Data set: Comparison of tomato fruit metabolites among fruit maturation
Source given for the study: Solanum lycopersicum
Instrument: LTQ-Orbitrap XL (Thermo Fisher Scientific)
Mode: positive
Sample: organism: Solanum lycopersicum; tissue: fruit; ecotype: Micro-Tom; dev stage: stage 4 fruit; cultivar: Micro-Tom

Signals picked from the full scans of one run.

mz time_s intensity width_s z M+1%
578.150 1527 4.6e4 13 - -
1066.641 1527 4.6e4 16 - -
1065.300 1527 4.3e4 10 3 155
1066.420 1527 4.2e4 5 - -
189.734 1527 4.1e4 24 - -
100.279 1527 4.1e4 11 - -
189.728 1527 3.8e4 16 - -
1091.582 1529 4.1e4 18 - -
579.366 1529 4.0e4 23 - -
1076.568 1530 1.4e5 16 - -
1065.483 1530 1.2e5 9 - -
1092.003 1530 7.7e4 13 2 167
567.265 1530 7.4e4 24 2 67
1065.652 1530 7.1e4 13 1 90
1102.217 1530 4.7e4 13 - -
189.740 1530 4.6e4 21 - -
189.747 1530 4.2e4 21 - -
289.092 1530 4.1e4 28 - -
578.255 1530 3.9e4 15 - -
541.791 1532 2.2e5 30 - -
1066.587 1532 1.4e5 13 1 45
1066.509 1532 1.2e5 18 - -
452.251 1532 4.2e4 23 - -
560.237 1533 2.7e5 28 1 23
575.254 1533 1.3e5 28 - -
545.256 1533 1.3e5 28 2 68
741.462 1533 6.1e4 21 - -
1085.076 1533 5.3e4 9 - -
1119.031 1533 5.1e4 8 2 77
562.259 1533 4.7e4 26 - -
271.081 1533 3.8e4 28 - -
555.260 1535 2.5e5 26 2 50
1085.574 1535 1.4e5 9 1 42
568.259 1535 1.0e5 26 2 58
599.415 1535 7.2e4 8 1 34
761.468 1535 6.9e4 9 1 46
569.242 1535 5.4e4 25 2 59
583.742 1535 5.4e4 23 - -
542.292 1536 1.2e5 31 - -
1068.072 1536 8.5e4 6 1 33
327.401 1536 4.8e4 8 - -
416.352 1538 3.4e5 20 1 32
457.155 1538 3.3e5 12 1 21
436.754 1538 9.9e4 12 2 49
114.951 1538 7.7e4 8 - -
872.500 1538 3.9e4 12 1 64
685.307 1541 7.2e4 12 1 59
517.780 1541 6.2e4 10 - -
157.086 1541 3.9e4 1232 - -
576.389 1545 1.2e5 10 1 31
459.264 1545 5.5e4 10 2 35
414.336 1545 3.9e4 9 - -
370.733 1546 3.9e4 21 2 46
636.411 1548 4.2e4 10 1 32
460.272 1550 3.5e5 11 2 45
100.279 1550 1.4e5 11 - -
740.458 1550 7.8e4 22 - -
100.391 1550 6.9e4 11 - -
668.234 1550 4.5e4 9 1 31
230.175 1552 1.0e5 14 - -
212.165 1552 5.7e4 13 - -
1070.575 1553 1.4e5 11 1 39
1035.538 1555 3.3e5 13 1 59
235.176 1555 4.5e4 11 - -
680.400 1561 3.2e5 12 1 35
577.291 1561 1.9e5 12 2 53
1136.549 1563 1.2e5 10 1 49
518.347 1563 4.8e4 12 1 42
909.111 1569 1.1e5 12 2 147
1049.553 1571 2.3e5 12 1 51
740.458 1571 2.1e5 12 1 36
909.362 1571 2.0e5 12 2 74
844.381 1573 1.1e5 13 1 42
1019.559 1573 5.1e4 10 2 97
100.389 1575 1.4e5 12 - -
938.532 1575 1.1e5 12 1 54
100.500 1575 6.6e4 12 - -
597.160 1580 4.8e4 14 - -
1033.558 1582 4.8e4 10 1 39
811.266 1582 4.8e4 12 1 44
235.176 1584 4.1e4 23 - -
1024.406 1586 9.9e4 12 - -
1024.155 1586 7.5e4 8 2 92
1024.907 1586 4.7e4 11 - -
235.185 1586 4.1e4 33 - -
163.039 1588 1.6e5 7 1 11
590.405 1590 5.1e4 13 1 40
355.102 1590 4.1e4 13 - -
661.155 1592 1.0e5 11 1 44
379.573 1592 8.1e4 15 2 44
216.196 1592 8.0e4 15 - -
1374.351 1592 6.7e4 9 1 78
387.559 1592 4.9e4 13 - -
371.584 1592 4.6e4 11 2 31
685.307 1592 3.8e4 11 - -
713.447 1597 5.9e4 9 1 38
1348.675 1597 4.9e4 9 1 80
875.500 1597 4.8e4 9 1 43
748.302 1601 8.7e4 10 1 33
523.254 1601 4.6e4 14 1 27
